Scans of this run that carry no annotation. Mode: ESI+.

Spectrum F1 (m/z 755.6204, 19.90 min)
125.0002;1
184.0741;100
184.0981;1
185.0776;24
186.0784;11
755.6222;6

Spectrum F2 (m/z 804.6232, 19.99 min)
184.1226;16
605.5632;6
619.4940;77
626.7114;5
631.6257;26
663.5306;42
745.5466;9
746.6590;100
761.2802;10
787.5926;12

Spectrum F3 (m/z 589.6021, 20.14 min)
287.3434;5
307.3659;9
310.3439;9
323.1527;5
422.4780;22
469.3729;7
513.4694;89
529.5700;5
531.4792;100
571.4449;11

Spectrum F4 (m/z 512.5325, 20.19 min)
242.2488;3
258.3072;11
270.3073;100
288.3179;22
482.5220;2
494.5226;4
512.5330;13

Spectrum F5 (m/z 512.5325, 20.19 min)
242.2314;4
269.2751;3
270.3041;100
271.3001;8
288.3110;12
289.3355;6
482.5643;12
493.6731;6
494.5589;69
495.6582;5

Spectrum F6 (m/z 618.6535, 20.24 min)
279.2103;47
294.3564;31
311.3100;60
313.3225;40
362.4101;100
365.3817;26
384.1605;26
513.5931;29
531.5622;94
600.6223;43

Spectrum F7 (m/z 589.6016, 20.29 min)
255.2097;12
301.2675;15
309.3848;12
487.5888;10
513.5365;26
530.9392;10
531.6635;100
539.6191;13
571.0882;10
571.8080;14

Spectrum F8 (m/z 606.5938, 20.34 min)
254.2120;24
265.1718;3
280.2562;7
282.2469;14
299.2469;78
308.2715;27
325.2774;23
327.2736;23
336.3113;6
353.3451;100

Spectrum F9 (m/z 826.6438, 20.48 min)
343.2682;11
641.6824;100
728.6700;16
739.6848;22
766.5441;19
767.7244;25
768.5167;77
794.0107;27
794.7594;14
808.7010;17

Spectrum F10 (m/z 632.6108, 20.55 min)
280.2560;79
308.2694;100
308.8931;3
336.3083;21
351.2192;1
354.4361;2
614.5717;1
632.6127;29

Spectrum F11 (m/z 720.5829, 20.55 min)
104.1070;1
124.9998;1
184.0738;100
185.0774;27
186.0783;11

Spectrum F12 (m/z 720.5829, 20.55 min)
184.0073;100
185.0138;30
186.0219;14

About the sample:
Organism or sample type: Homo sapiens
Instrument: LTQ Orbitrap Velos
Preparation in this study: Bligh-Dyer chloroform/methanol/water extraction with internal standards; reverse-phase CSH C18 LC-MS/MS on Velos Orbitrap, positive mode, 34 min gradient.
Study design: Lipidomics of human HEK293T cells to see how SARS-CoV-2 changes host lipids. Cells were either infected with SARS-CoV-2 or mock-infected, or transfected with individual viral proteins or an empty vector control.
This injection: material: cells; treatment: SARS-CoV-2 infection (USA-WA1/2020); strain: HEK293T-ACE2
Study: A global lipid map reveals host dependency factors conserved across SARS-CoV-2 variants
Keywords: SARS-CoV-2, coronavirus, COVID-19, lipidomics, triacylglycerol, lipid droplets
